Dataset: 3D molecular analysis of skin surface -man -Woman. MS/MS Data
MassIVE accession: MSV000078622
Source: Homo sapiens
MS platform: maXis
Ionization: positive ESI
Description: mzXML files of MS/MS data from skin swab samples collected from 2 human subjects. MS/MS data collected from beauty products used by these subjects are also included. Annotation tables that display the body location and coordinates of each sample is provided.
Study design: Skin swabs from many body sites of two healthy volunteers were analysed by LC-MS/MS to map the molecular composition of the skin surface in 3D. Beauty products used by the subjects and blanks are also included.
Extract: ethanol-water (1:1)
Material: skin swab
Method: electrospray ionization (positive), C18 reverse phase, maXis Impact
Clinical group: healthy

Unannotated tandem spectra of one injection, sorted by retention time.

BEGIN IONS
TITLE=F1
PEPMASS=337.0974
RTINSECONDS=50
133.0863 538
149.0193 730
169.0387 999
180.9830 653
225.1031 749
228.0338 922
269.0114 673
283.9054 768
335.2523 557
END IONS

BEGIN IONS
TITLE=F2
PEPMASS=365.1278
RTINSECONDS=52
78.0402 634
131.0644 333
142.1658 983
185.1058 523
201.9586 587
213.0852 840
232.8652 539
263.1613 714
267.8899 460
278.9307 650
290.1200 999
298.8567 714
302.3593 602
319.1463 571
320.0822 920
327.7838 317
329.0498 602
350.1259 475
350.2749 507
361.3575 286
END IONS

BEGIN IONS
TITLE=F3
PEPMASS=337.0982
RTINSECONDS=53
183.0993 760
220.0916 955
221.0907 825
259.2946 521
296.1309 152
313.2043 999
316.8960 825
319.1001 803
END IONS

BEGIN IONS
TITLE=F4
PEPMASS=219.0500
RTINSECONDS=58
118.1124 185
176.9519 202
179.1270 277
181.0447 133
194.9436 294
198.9041 254
201.0347 231
209.1032 243
216.8994 260
217.1023 999
END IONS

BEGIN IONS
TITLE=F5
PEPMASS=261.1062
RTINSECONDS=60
132.1054 408
153.0897 270
155.9497 226
175.8205 69
243.2254 327
246.1925 302
261.1076 999
END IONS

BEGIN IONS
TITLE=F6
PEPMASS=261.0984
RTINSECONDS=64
77.9892 769
121.0988 922
169.9768 769
171.1856 999
203.0887 384
218.1029 577
223.0304 999
232.9077 711
243.1293 654
252.2473 980
254.0524 807
END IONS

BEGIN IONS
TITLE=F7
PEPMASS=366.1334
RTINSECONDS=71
127.9972 945
183.0991 535
194.1552 999
205.9435 785
208.0769 428
247.0740 785
280.9819 713
301.2491 178
301.9300 375
305.1445 446
322.8546 803
342.9969 446
347.1526 731
354.0770 874
360.9978 250
364.1928 481
END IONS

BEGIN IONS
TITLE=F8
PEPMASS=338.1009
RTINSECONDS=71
120.0759 803
223.7472 890
233.9140 630
238.9145 586
241.0852 716
260.1605 521
268.0949 977
302.9580 955
312.1904 716
319.2812 912
322.3185 695
322.3578 478
334.7896 999
335.9013 369
END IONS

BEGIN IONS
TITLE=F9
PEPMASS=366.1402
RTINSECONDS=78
120.0803 235
144.0850 92
156.1139 109
178.1003 210
183.0993 369
227.0282 361
230.2695 117
235.0510 218
251.0917 277
253.0383 428
257.9183 193
278.7114 210
278.9905 210
286.9993 336
325.7294 243
344.9905 143
353.3735 210
366.1422 999
END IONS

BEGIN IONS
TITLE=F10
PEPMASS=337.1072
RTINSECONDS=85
110.9813 62
127.0218 42
187.1066 54
207.9189 46
225.1037 35
239.2467 43
248.0415 56
277.0156 45
288.2039 46
295.0013 53
298.3025 59
302.9371 42
317.0905 83
319.3450 83
319.6794 72
332.2197 72
335.0772 50
337.1048 999
END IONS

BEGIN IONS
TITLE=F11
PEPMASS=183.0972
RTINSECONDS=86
97.9675 245
107.0806 257
110.9646 222
111.8595 193
123.1155 310
123.1332 269
125.9866 275
126.9702 310
140.9555 327
140.9933 111
141.9579 871
141.9948 164
142.9594 602
143.9654 210
144.9677 269
146.9369 193
149.1286 205
155.0264 275
159.1800 111
159.9706 479
161.9187 245
161.9745 245
164.9466 193
165.0891 199
167.0005 222
167.1008 228
167.1394 257
181.0687 292
183.0998 999
END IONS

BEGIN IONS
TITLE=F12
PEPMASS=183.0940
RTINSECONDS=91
96.9736 275
97.9738 269
114.1384 206
123.0451 50
125.0290 306
125.0646 262
126.9660 275
139.9604 231
141.9589 468
142.0496 75
148.0856 225
159.9740 549
160.9695 325
181.0832 262
183.0972 999
END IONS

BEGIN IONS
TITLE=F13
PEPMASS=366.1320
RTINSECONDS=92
94.0597 830
179.9458 717
184.2376 94
231.1645 999
233.0749 584
241.1380 886
243.0984 584
257.8864 735
314.3466 434
322.8693 358
364.2274 302
END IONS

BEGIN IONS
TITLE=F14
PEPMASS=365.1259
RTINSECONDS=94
108.8966 792
151.0354 707
158.0395 741
203.0291 569
216.7498 620
228.2112 689
229.1442 534
282.7362 637
282.8969 999
301.0349 569
305.1340 224
328.4072 396
359.2491 672
END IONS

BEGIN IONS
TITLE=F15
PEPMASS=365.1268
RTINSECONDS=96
138.9050 333
214.0770 880
227.0221 523
228.9665 999
262.9545 975
265.2737 238
322.2149 452
341.2373 999
END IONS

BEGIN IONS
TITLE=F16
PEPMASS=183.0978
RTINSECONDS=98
89.9515 158
97.9719 131
107.0518 166
113.9664 149
120.0956 114
126.0658 99
127.9770 88
131.0712 146
136.1554 114
139.9626 82
140.9533 35
141.9261 140
141.9581 350
142.9585 134
143.9249 123
143.9631 105
155.0686 88
155.1132 111
159.8638 131
159.9682 105
165.0958 152
167.1086 82
179.2202 44
181.0792 120
183.0990 999
END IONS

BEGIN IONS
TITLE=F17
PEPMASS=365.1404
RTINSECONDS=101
135.9603 67
143.0641 92
146.1083 63
177.0843 67
237.8512 84
273.0318 22
297.2963 37
325.9376 82
341.1820 61
360.7521 47
365.1364 999
END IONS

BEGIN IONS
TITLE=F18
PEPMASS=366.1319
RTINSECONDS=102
210.9406 517
225.0979 731
226.8692 553
233.0838 714
288.9920 874
289.7402 999
299.8862 392
329.1002 535
337.1026 464
352.1883 571
359.9550 678
362.1182 410
END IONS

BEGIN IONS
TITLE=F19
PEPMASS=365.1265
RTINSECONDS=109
282.8399 895
285.2719 271
288.8599 728
289.0257 749
305.0367 999
308.0125 229
331.0527 625
363.2546 791
END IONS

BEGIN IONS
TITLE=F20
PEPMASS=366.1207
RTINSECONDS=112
85.9092 640
155.0017 546
224.0301 734
231.0372 187
252.7596 344
254.1443 531
303.0759 421
309.7897 843
313.2323 593
343.2476 656
345.3601 999
347.0191 125
END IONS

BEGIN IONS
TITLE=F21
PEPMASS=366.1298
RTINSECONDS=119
178.9964 600
192.0146 999
294.7486 926
301.0730 509
308.7081 291
310.1576 563
333.0730 818
339.2144 581
341.2409 709
341.9325 545
343.1997 563
END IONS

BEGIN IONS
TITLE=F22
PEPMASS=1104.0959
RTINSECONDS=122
181.1357 110
183.1006 999
184.1051 440
337.0989 310
603.0873 400
685.0488 50
827.1957 370
891.5821 360
921.9797 210
923.0376 280
943.9886 410
944.9716 310
1000.8199 220
1019.8940 190
END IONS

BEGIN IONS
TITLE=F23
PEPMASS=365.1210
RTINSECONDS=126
141.0997 392
202.9978 764
233.0806 764
234.8921 744
239.0220 705
250.0895 509
267.2807 607
288.9343 822
294.3249 999
316.2263 666
328.7932 901
340.0138 783
342.1752 705
363.1185 235
END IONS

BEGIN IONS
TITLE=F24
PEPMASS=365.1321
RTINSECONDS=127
152.0523 79
168.9172 68
229.1112 44
245.0884 66
270.0605 59
298.1104 48
302.3350 50
303.2354 46
303.9533 70
306.2339 98
307.2238 81
310.9469 109
314.0361 46
321.1120 44
322.2722 96
322.7690 79
324.2260 72
341.1786 65
342.2455 63
343.8712 94
359.2380 70
363.3086 123
365.1354 999
END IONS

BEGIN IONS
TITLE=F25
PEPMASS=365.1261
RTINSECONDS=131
105.0289 844
201.8539 999
205.0220 511
223.0690 644
228.0940 711
243.2068 488
248.9044 266
303.0967 600
363.1683 955
END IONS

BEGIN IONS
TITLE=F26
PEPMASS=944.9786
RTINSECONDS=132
201.7776 720
249.1055 500
307.2551 353
328.9413 573
339.1264 176
584.7675 397
600.0072 676
640.9278 529
660.0905 617
721.8580 426
738.6818 999
746.6823 308
850.0081 588
877.8596 426
928.5122 426
934.0455 573
943.2191 353
944.9879 691
END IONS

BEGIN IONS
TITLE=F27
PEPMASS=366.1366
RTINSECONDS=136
123.1176 836
227.1778 999
237.8203 713
243.1010 632
300.0513 632
300.8931 917
305.8608 754
323.1978 571
327.8553 754
328.9807 774
336.9779 734
357.2032 897
END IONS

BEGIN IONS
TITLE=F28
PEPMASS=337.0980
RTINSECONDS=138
120.1195 954
128.9583 582
131.9293 462
144.0920 999
175.2035 552
175.8654 596
195.0909 626
224.0837 537
232.8711 746
239.9801 104
252.9368 567
285.0905 671
293.9871 477
297.1282 388
321.1047 642
335.2268 462
END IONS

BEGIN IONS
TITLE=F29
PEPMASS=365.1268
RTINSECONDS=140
93.0355 651
158.9265 500
178.9804 545
179.8709 999
184.1861 696
185.0786 409
185.7968 515
233.0807 363
253.1046 621
283.2954 454
300.3033 651
310.1225 545
325.8801 379
327.1713 636
337.3182 485
345.1714 576
347.2750 696
355.6555 727
END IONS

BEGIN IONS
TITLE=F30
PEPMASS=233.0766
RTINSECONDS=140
98.9790 306
147.1181 266
159.1147 290
193.9389 274
216.0062 282
216.0969 346
233.0791 999
END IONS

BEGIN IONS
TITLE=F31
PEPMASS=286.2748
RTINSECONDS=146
122.9677 761
135.1147 523
149.1506 682
179.0471 587
205.0135 777
208.8875 587
243.0238 571
243.0641 634
246.1802 666
249.9198 603
253.0826 618
253.1522 682
256.9283 824
261.0892 444
263.8559 317
266.1368 650
267.9582 761
269.1618 555
269.2794 111
271.1869 539
284.1538 999
284.1773 666
284.2947 317
END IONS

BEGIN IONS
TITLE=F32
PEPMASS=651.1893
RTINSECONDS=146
196.0485 154
196.2157 182
293.8678 136
297.1421 263
312.1027 354
337.1030 999
383.1127 127
435.0695 336
440.9094 345
492.8489 272
512.0769 263
521.2516 291
550.0531 327
554.2248 345
591.1623 254
607.4849 372
END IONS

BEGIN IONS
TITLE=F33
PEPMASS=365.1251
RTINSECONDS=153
110.0719 723
120.0803 631
136.9345 552
155.0017 591
193.8613 539
194.9158 447
195.0742 513
207.0561 749
209.1204 999
222.0623 867
223.0927 394
232.1033 605
237.0201 828
242.0349 710
252.1271 460
252.9906 368
253.1711 460
254.0142 854
259.0605 578
271.9017 381
273.1174 394
275.1143 500
292.7632 736
294.1646 329
319.2919 657
324.7601 368
324.9861 368
325.0399 407
333.0584 802
339.7645 513
348.1138 552
348.3032 513
363.1301 368
363.1760 500
END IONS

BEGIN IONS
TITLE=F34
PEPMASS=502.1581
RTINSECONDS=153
223.0957 176
229.1081 587
263.0933 450
283.1581 685
291.0800 803
297.1317 705
299.1318 999
303.1175 450
307.1992 607
372.8853 626
374.1315 861
406.0127 215
407.0923 666
461.4414 411
464.0532 392
485.2517 921
500.1840 705
END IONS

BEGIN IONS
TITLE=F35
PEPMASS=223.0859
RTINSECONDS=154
139.0434 749
141.9672 666
153.0527 783
169.0542 816
176.1083 699
182.9483 516
185.0813 583
188.1073 150
190.9267 167
198.9602 500
204.9451 649
207.1048 583
207.1440 999
214.0886 550
221.2327 899
END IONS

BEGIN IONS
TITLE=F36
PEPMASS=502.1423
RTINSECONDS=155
130.8730 670
131.0005 512
151.1871 486
182.0879 237
185.0001 237
224.1016 421
227.0881 368
257.1165 578
274.1380 223
283.1514 434
293.1414 552
294.0895 447
310.2523 434
317.0836 500
336.2553 381
341.1306 105
355.1077 460
365.1088 526
381.1244 512
383.0969 302
399.1401 368
413.2556 342
415.6625 237
441.1516 460
444.8506 591
461.9461 394
470.0191 394
474.1490 460
487.1520 460
493.5913 605
499.1697 486
499.9971 999
END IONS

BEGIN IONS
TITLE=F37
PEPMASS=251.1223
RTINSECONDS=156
90.0553 142
120.0475 260
133.0588 349
151.1063 272
157.0826 260
174.0830 284
208.1085 242
236.0161 254
238.0078 260
249.1197 207
249.1431 248
249.1839 260
251.1243 999
END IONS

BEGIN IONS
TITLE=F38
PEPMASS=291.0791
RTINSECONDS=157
102.8718 61
107.0683 299
122.9677 127
123.0445 583
125.1401 46
137.0580 228
139.0397 999
141.0407 172
142.1206 198
143.0499 152
147.0424 446
151.1161 243
152.0973 56
155.0711 238
159.9167 314
160.8998 132
165.0547 705
169.0490 137
170.0494 188
181.0468 193
189.0530 223
191.1055 183
207.0617 421
210.9839 259
219.1063 208
222.0475 355
222.9738 314
237.1090 152
247.0521 81
250.0834 233
251.1484 274
271.1572 137
273.0746 360
273.2457 233
289.1172 183
END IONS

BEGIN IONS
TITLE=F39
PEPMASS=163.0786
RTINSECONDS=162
105.0358 302
139.9815 85
143.9990 386
149.0924 528
161.0515 434
163.0766 999
END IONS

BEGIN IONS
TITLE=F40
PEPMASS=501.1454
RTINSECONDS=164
137.0767 661
167.0881 467
178.0073 677
179.0364 532
181.0474 693
208.1373 741
225.9917 886
241.1378 806
252.1304 467
263.0934 725
267.1541 677
272.0594 709
283.1481 612
288.1198 483
299.1422 580
313.1056 532
314.1736 822
335.2889 806
357.1436 838
361.0435 580
364.1626 677
369.1055 580
378.1462 773
405.4677 629
411.1182 741
418.8460 596
427.3244 612
446.0396 564
446.2456 999
458.4111 918
483.9988 467
491.1889 629
498.1787 516
498.4098 886
499.1521 516
499.1935 500
END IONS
